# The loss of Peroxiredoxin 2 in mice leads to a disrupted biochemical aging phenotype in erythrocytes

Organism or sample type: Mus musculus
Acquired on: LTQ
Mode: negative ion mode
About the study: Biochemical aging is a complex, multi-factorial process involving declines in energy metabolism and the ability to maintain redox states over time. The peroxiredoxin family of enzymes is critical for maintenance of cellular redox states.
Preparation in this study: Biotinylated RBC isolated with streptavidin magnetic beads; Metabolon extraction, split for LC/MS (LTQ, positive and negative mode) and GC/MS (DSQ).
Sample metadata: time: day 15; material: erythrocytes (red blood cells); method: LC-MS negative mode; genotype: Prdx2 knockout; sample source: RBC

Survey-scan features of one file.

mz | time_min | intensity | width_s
213.2 | 5.29 | 2.9e7 | 2
426.8 | 5.29 | 1.4e6 | 1
426.0 | 5.29 | 1.3e5 | 2
328.3 | 5.29 | 5.0e4 | 2
286.3 | 5.29 | 2.1e4 | 2
532.1 | 5.29 | 1.8e4 | 3
258.9 | 5.29 | 3.6e5 | 2
338.2 | 5.29 | 4.8e4 | 4
439.4 | 5.29 | 2.2e4 | 3
277.2 | 5.30 | 2.4e5 | 3
338.8 | 5.30 | 2.2e5 | 2
299.3 | 5.30 | 1.7e5 | 2
134.3 | 5.30 | 2.9e4 | 2
410.4 | 5.30 | 2.2e4 | 6
399.1 | 5.30 | 7.0e4 | 1
360.2 | 5.30 | 2.1e4 | 3
361.2 | 5.30 | 1.6e4 | 6
359.2 | 5.31 | 4.8e4 | 2
383.0 | 5.31 | 4.3e4 | 2
444.5 | 5.31 | 3.2e4 | 3
275.2 | 5.31 | 2.3e4 | 3
267.2 | 5.31 | 1.8e4 | 2
385.2 | 5.32 | 1.6e5 | 1
372.7 | 5.32 | 7.9e4 | 2
409.4 | 5.32 | 6.0e4 | 3
428.5 | 5.32 | 4.3e4 | 1
456.4 | 5.32 | 2.3e4 | 2
427.4 | 5.32 | 1.9e4 | 2
311.2 | 5.32 | 2.5e5 | 2
324.4 | 5.32 | 4.3e4 | 1
475.3 | 5.32 | 1.9e4 | 2
343.3 | 5.32 | 1.7e4 | 2
309.3 | 5.32 | 1.6e4 | 3
106.3 | 5.33 | 5.1e4 | 7
364.2 | 5.33 | 1.9e4 | 3
239.3 | 5.34 | 4.3e4 | 2
360.6 | 5.34 | 1.6e4 | 8
285.3 | 5.34 | 1.6e4 | 5
254.4 | 5.34 | 1.5e7 | 1
253.5 | 5.34 | 4.4e6 | 1
